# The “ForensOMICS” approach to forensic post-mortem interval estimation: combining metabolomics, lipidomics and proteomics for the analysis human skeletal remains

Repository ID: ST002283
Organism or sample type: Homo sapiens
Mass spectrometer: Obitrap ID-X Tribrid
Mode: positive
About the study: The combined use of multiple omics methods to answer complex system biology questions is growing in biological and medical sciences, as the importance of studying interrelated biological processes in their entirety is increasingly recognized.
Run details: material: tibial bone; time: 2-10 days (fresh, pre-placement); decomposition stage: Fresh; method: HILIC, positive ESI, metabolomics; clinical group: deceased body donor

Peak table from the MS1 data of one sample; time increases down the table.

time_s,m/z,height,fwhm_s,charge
327,425.3105,6.2e4,10,-
328,835.5845,3.1e5,5,2
328,326.3773,2.7e5,5,-
328,858.0999,2.5e5,3,-
328,948.7170,2.4e5,5,1
328,777.5426,2.4e5,5,-
328,548.3922,2.3e5,3,-
328,602.4422,2.2e5,3,-
328,992.7436,2.2e5,3,1
328,578.0777,2.1e5,4,-
328,799.5559,2.0e5,5,2
328,731.4578,2.0e5,6,-
328,550.4180,2.0e5,5,-
328,753.4703,1.9e5,6,2
328,304.2992,1.9e5,6,-
328,728.5875,1.8e5,6,-
328,860.6654,1.8e5,6,-
328,526.4304,1.7e5,2,-
328,819.5102,1.7e5,2,-
328,534.0511,1.7e5,4,3
328,821.5698,1.7e5,3,2
328,788.6071,1.6e5,3,-
328,580.4280,1.6e5,6,-
328,705.0106,1.6e5,3,-
328,511.3263,1.6e5,3,-
328,879.6093,1.5e5,6,2
328,104.4082,1.5e5,3,-
328,696.4361,1.5e5,5,-
328,775.9850,1.5e5,5,-
328,523.3343,1.5e5,5,-
328,638.9717,1.4e5,5,-
328,727.0233,1.4e5,6,-
328,103.8063,1.4e5,3,-
328,568.7333,1.3e5,5,3
328,489.3136,1.3e5,5,-
328,832.6343,1.2e5,6,-
328,905.6945,1.2e5,8,1
328,797.4961,1.2e5,3,-
328,844.0837,1.2e5,2,-
328,570.4564,1.1e5,7,-
328,793.0632,1.1e5,4,-
328,614.4826,1.1e5,3,-
328,409.1837,1.0e5,5,-
328,901.6246,9.3e4,2,-
328,332.3304,9.2e4,3,-
328,888.1106,9.2e4,3,-
328,817.6424,9.0e4,12,-
328,865.5942,9.0e4,2,-
328,469.3602,7.9e4,6,-
328,540.4458,7.8e4,3,-
328,946.1502,7.7e4,5,-
328,243.1828,6.8e4,4,-
328,598.0848,5.7e4,2,-
328,203.0805,4.4e4,6,-
328,173.4587,1.7e5,3,-
328,207.2061,1.5e5,5,-
328,744.5822,1.1e5,6,-
329,103.8078,2.4e5,3,-
329,104.4066,2.3e5,3,-
329,554.0586,1.2e5,5,3
329,636.7791,8.9e4,6,-
329,690.4938,2.1e5,6,-
329,709.4443,2.0e5,6,-
329,734.5205,1.6e5,3,-
329,539.3829,8.9e4,8,-
330,448.2160,9.6e4,5,-
330,104.1209,1.9e5,4,-
330,364.1588,1.5e5,6,-
331,552.3506,1.1e5,6,-
331,342.1766,9.0e4,10,-
331,338.1429,6.5e4,6,-
331,637.1137,5.8e4,9,-
331,325.1499,5.6e4,10,-
331,299.1343,5.2e4,10,-
332,426.2345,1.3e5,8,-
332,569.0682,8.5e4,2,-
332,460.2386,5.3e4,11,-
332,279.1583,5.0e4,3,-
333,367.1975,5.6e4,9,-
334,146.0807,1.7e5,6,-
335,616.4571,2.9e5,14,-
335,592.4184,2.4e5,2,-
335,553.7237,1.4e5,2,-
335,749.0369,1.3e5,9,-
335,491.8751,1.1e5,18,-
335,445.2878,1.1e5,6,-
335,901.6235,1.1e5,5,-
335,496.4200,8.5e4,8,-
335,680.4777,7.6e4,23,3
335,612.7596,6.9e4,5,-
335,554.3927,6.6e4,4,-
335,308.1209,5.9e4,7,-
335,892.5404,5.5e4,6,-
335,798.4998,5.5e4,11,-
335,844.5844,5.4e4,9,-
335,261.1302,4.5e4,11,-
335,171.1235,4.4e4,4,-
335,116.1066,4.3e4,3,-
335,110.0709,1.5e5,5,-
335,416.2125,1.3e5,9,-
335,804.4876,5.1e4,19,-
335,886.0498,4.3e4,8,-
338,194.1171,2.2e5,8,-
338,668.4809,2.0e5,6,-
338,421.1679,9.8e4,8,-
338,690.9951,7.7e4,6,-
338,708.5105,6.9e4,4,-
338,309.1162,5.0e4,5,-
338,380.3370,4.3e4,13,-
338,704.5096,3.3e5,10,-
338,770.5485,3.1e5,6,-
338,505.8904,3.1e5,9,2
338,836.0854,3.0e5,6,1
338,548.7266,2.8e5,2,-
338,778.0444,2.6e5,5,1
338,491.3735,2.6e5,9,-
338,174.1121,2.6e5,5,-
338,326.3774,2.4e5,35,1
338,646.4677,2.3e5,6,-
338,577.7429,1.8e5,11,-
338,775.9848,1.6e5,3,2
338,607.4286,1.5e5,3,-
338,528.4052,1.4e5,9,-
338,549.0610,1.3e5,3,-
338,638.9717,1.3e5,4,-
338,558.4160,1.2e5,11,2
338,778.5461,1.2e5,5,-
338,636.7790,1.1e5,5,-
338,568.7335,1.0e5,6,-
338,598.0845,1.0e5,5,3
338,612.5033,1.0e5,6,-
338,536.4026,1.0e5,9,-
338,713.0080,9.3e4,2,-
338,611.3867,9.0e4,4,-
338,923.6366,8.6e4,3,1
338,946.1515,7.6e4,2,-
338,452.3942,7.3e4,10,-
338,540.4457,7.2e4,2,-
338,464.4302,6.8e4,6,-
338,627.1015,6.7e4,5,-
338,206.1283,6.5e4,5,-
338,124.0753,6.4e4,5,-
338,656.5298,6.3e4,20,-
338,668.9824,6.2e4,8,-
338,284.2060,6.1e4,5,-
338,651.7886,5.9e4,10,-
338,675.4742,5.4e4,6,-
338,968.1647,5.3e4,5,-
338,936.5675,5.0e4,8,-
338,479.6429,5.0e4,8,-
338,375.3468,4.9e4,3,-
338,663.4531,4.7e4,11,-
338,217.1048,4.6e4,8,-
338,641.3607,4.4e4,5,-
338,597.5117,4.4e4,7,-
338,423.7761,4.4e4,3,-
340,666.1301,4.6e4,10,3
341,792.5616,2.6e5,3,-
341,173.4584,2.0e5,4,-
341,902.1259,1.6e5,3,-
341,682.9976,1.5e5,8,-
341,684.5606,1.2e5,19,1
341,563.7364,1.2e5,5,-
341,483.8776,1.2e5,2,-
341,596.5087,1.1e5,9,-
341,771.0495,1.1e5,8,-
341,866.0967,9.0e4,3,-
341,921.6898,8.5e4,9,-
341,665.7954,8.2e4,5,-
341,349.1829,8.1e4,9,-
341,464.6337,7.8e4,3,-
341,584.4720,6.3e4,3,-
341,413.2141,6.1e4,9,-
341,779.0474,6.0e4,2,-
341,614.4827,6.0e4,14,-
341,227.1498,6.0e4,6,-
341,556.4408,5.9e4,15,-
341,784.4886,5.4e4,4,-
341,420.4043,5.1e4,15,-
341,701.5594,4.9e4,10,-
341,885.5471,4.6e4,10,-
341,543.3391,4.6e4,6,-
342,125.0706,5.0e4,8,-
343,128.0815,6.1e4,6,-
345,512.8215,4.5e4,9,-
345,368.1928,1.7e5,7,1
346,137.0454,2.4e5,7,-
346,377.1418,7.2e4,17,-
346,426.2458,6.2e4,3,-
346,214.1181,4.6e4,9,-
346,422.3837,4.4e4,10,-
346,390.1747,9.9e4,7,-
347,190.1181,1.4e5,6,-
347,157.1080,9.9e4,6,-
347,194.1283,9.0e4,6,-
347,275.0744,8.5e4,6,-
347,400.2182,5.5e4,12,-
348,225.0841,7.5e4,8,-
348,372.1863,5.9e4,15,-
349,231.1446,2.7e5,6,1
349,597.7503,1.3e5,2,-
349,593.0869,1.2e5,3,-
349,493.9838,1.1e5,6,-
349,732.4596,9.2e4,2,-
349,356.1923,7.6e4,7,-
349,143.1175,7.5e4,9,-
349,569.0677,7.5e4,7,-
349,602.9427,6.7e4,7,-
349,128.0702,6.4e4,5,-
349,907.5601,5.9e4,6,-
349,642.1104,5.5e4,6,-
349,203.1021,5.3e4,8,-
349,453.4158,4.7e4,8,-
349,133.0855,4.7e4,25,-
349,246.1806,4.4e4,4,-
352,305.1564,8.6e4,6,-
352,266.1105,5.2e4,6,-
352,666.1295,5.0e4,12,-
352,169.0967,4.3e4,18,-
353,163.1225,6.8e4,7,-
354,563.0673,2.3e5,21,-
354,712.5066,1.9e5,13,-
354,335.1317,1.7e5,7,-
354,438.3782,1.3e5,13,-
354,523.6682,1.1e5,2,-
354,923.6360,1.1e5,5,-
354,622.4390,9.6e4,2,-
354,665.7958,9.2e4,3,-
354,524.3732,8.6e4,5,-
354,622.3949,8.6e4,4,-
354,722.5085,7.9e4,9,-
354,627.4344,7.7e4,3,-
354,820.5093,7.6e4,6,-
354,519.0415,6.9e4,3,-
354,121.9658,6.7e4,35,-
354,480.4250,6.6e4,13,-
354,159.1123,6.5e4,4,-
354,656.7859,5.7e4,4,-
354,469.8615,5.6e4,9,-
354,651.7882,4.7e4,3,-
354,499.3128,4.7e4,7,-
354,538.6786,4.6e4,3,-
354,173.4586,1.6e5,2,-
354,494.3184,7.5e4,4,-
355,173.4618,1.4e5,4,-
355,660.9846,9.9e4,25,-
355,905.6939,9.6e4,13,-
355,597.7496,8.3e4,11,-
356,144.9817,3.1e5,128,-
356,535.9004,2.7e5,4,-
356,857.5966,2.3e5,4,-
356,166.0719,2.2e5,6,-
356,624.4542,2.1e5,4,-
356,513.8876,2.0e5,4,-
356,313.1498,1.9e5,5,1
356,592.7526,1.8e5,4,-
356,533.7167,1.6e5,22,-
356,369.1767,1.5e5,13,-
356,539.0483,1.4e5,13,-
356,727.0238,1.2e5,19,-
356,880.6125,1.0e5,5,-
356,616.9584,9.8e4,3,-
356,815.0752,8.7e4,2,-
356,549.0607,8.7e4,7,-
356,888.1088,7.4e4,6,-
356,757.0343,7.0e4,3,-
356,641.7754,6.7e4,5,-
356,539.2812,6.5e4,12,-
356,524.7074,6.5e4,6,-
356,784.4887,6.1e4,10,-
356,656.4511,5.9e4,6,-
356,445.7891,5.3e4,3,-
356,936.5653,5.3e4,7,-
356,357.1763,5.1e4,6,-
356,528.9066,5.1e4,4,-
356,377.3260,5.0e4,28,-
356,578.7462,4.9e4,21,-
356,149.0229,4.9e4,83,-
356,172.1520,4.7e4,6,-
356,524.0031,4.6e4,6,-
356,771.5507,4.5e4,7,-
358,120.0552,1.4e5,6,-
358,753.4695,3.1e5,2,-
358,557.9135,3.1e5,9,-
358,756.5323,1.8e5,5,-
358,772.6127,1.8e5,16,-
358,822.0704,1.8e5,4,2
358,721.5052,1.7e5,4,-
358,553.7238,1.6e5,2,-
358,858.6000,1.4e5,5,-
358,949.7203,1.4e5,4,-
358,844.0825,1.4e5,4,-
358,842.0231,1.3e5,2,-
358,902.1246,1.3e5,6,-
358,964.7117,1.3e5,4,-
358,408.1850,1.2e5,13,1
358,622.1033,1.1e5,8,-
358,386.2032,1.1e5,12,-
358,552.4821,9.9e4,9,-
358,793.0629,9.8e4,4,-
358,389.2573,9.5e4,19,-
358,636.4448,8.7e4,3,3
358,612.7594,7.9e4,2,-
358,651.1198,7.2e4,6,-
358,735.0214,6.5e4,14,-
358,624.9555,5.8e4,12,-
358,945.6492,5.7e4,10,-
358,569.0675,5.5e4,5,-
358,422.3838,5.4e4,6,-
358,553.3537,5.3e4,3,-
358,908.0626,5.1e4,7,-
358,469.7988,4.9e4,17,-
358,350.3259,4.9e4,4,-
358,866.5979,4.6e4,5,-
360,364.1498,9.1e4,8,-
360,176.1025,7.1e4,6,-
360,612.4249,6.5e4,9,-
360,194.1282,5.9e4,6,-
360,202.1068,4.7e4,6,-
360,909.6195,4.3e4,4,-
362,112.0865,2.5e5,4,-
362,439.2293,8.1e4,8,-
362,231.1445,7.3e4,6,-
362,156.1015,6.0e4,11,-
362,461.2114,5.0e4,6,-
362,272.1234,1.0e5,12,-
362,240.1012,7.0e4,7,-
362,294.1053,6.0e4,10,-
363,270.1441,6.6e4,11,-
363,197.0915,5.4e4,9,-
363,286.1390,5.1e4,9,-
363,292.1260,4.4e4,10,-
367,472.2508,4.3e4,6,-
367,154.1083,2.8e5,5,-
367,858.0990,1.9e5,3,1
367,621.7687,1.4e5,4,-
367,567.6951,9.2e4,3,-
367,924.1371,7.2e4,3,-
367,729.5900,6.7e4,5,-
367,345.2310,5.3e4,6,-
367,524.2816,4.4e4,11,-
368,173.4586,3.1e5,3,-
368,151.0862,2.7e5,6,-
368,483.3756,2.5e5,2,-
368,621.8930,1.8e5,4,-
368,568.3990,1.5e5,3,-
368,607.0936,1.4e5,5,-
368,920.6862,1.4e5,3,-
368,820.0111,1.2e5,3,-
368,445.2877,1.2e5,3,-
368,778.5456,1.2e5,2,-
368,521.3344,1.0e5,7,-
368,800.5586,9.9e4,12,-
368,534.3867,9.5e4,5,-
368,426.2344,9.0e4,6,-
368,865.5948,9.0e4,3,2
368,598.0842,9.0e4,3,-
368,524.3732,8.8e4,3,-
368,732.4603,8.6e4,4,-
368,902.6265,8.5e4,4,-
368,607.7627,8.0e4,9,-
368,877.6632,7.9e4,3,-
368,394.3520,7.2e4,41,-
368,651.4544,7.1e4,3,-
368,848.5136,7.0e4,3,-
368,887.6067,6.8e4,2,-
368,554.3925,6.8e4,3,-
368,837.0887,6.5e4,4,-
368,230.1128,6.2e4,6,-
368,228.1700,6.0e4,5,-
368,525.2865,5.8e4,5,-
368,436.3991,5.6e4,5,-
368,760.4622,5.6e4,8,-
368,864.5338,5.6e4,13,-
368,946.1518,5.4e4,9,-
368,524.0029,5.2e4,5,-
368,437.2350,5.1e4,15,-
368,655.0786,4.7e4,7,-
368,701.5589,4.5e4,4,-
368,297.1163,4.5e4,9,-
368,950.7237,4.5e4,5,-
368,172.1520,4.3e4,32,-
370,148.1076,4.5e4,8,-
371,256.1285,2.7e5,11,-
371,131.0941,1.6e5,8,-
371,278.1104,2.6e5,10,1
371,239.1020,2.0e5,9,-
371,252.0948,1.5e5,8,-
371,384.1877,1.1e5,5,-
371,425.3106,8.0e4,3,-
371,290.1160,6.7e4,3,-
371,211.1071,6.7e4,8,-
371,419.3152,5.9e4,99,-
372,196.0687,1.2e5,6,-
372,406.1694,4.8e4,6,-
373,149.1280,2.7e5,5,-
373,539.7173,4.8e4,4,-
373,392.7490,4.6e4,3,-
374,474.2897,5.1e4,6,-
376,293.1212,1.8e5,6,-
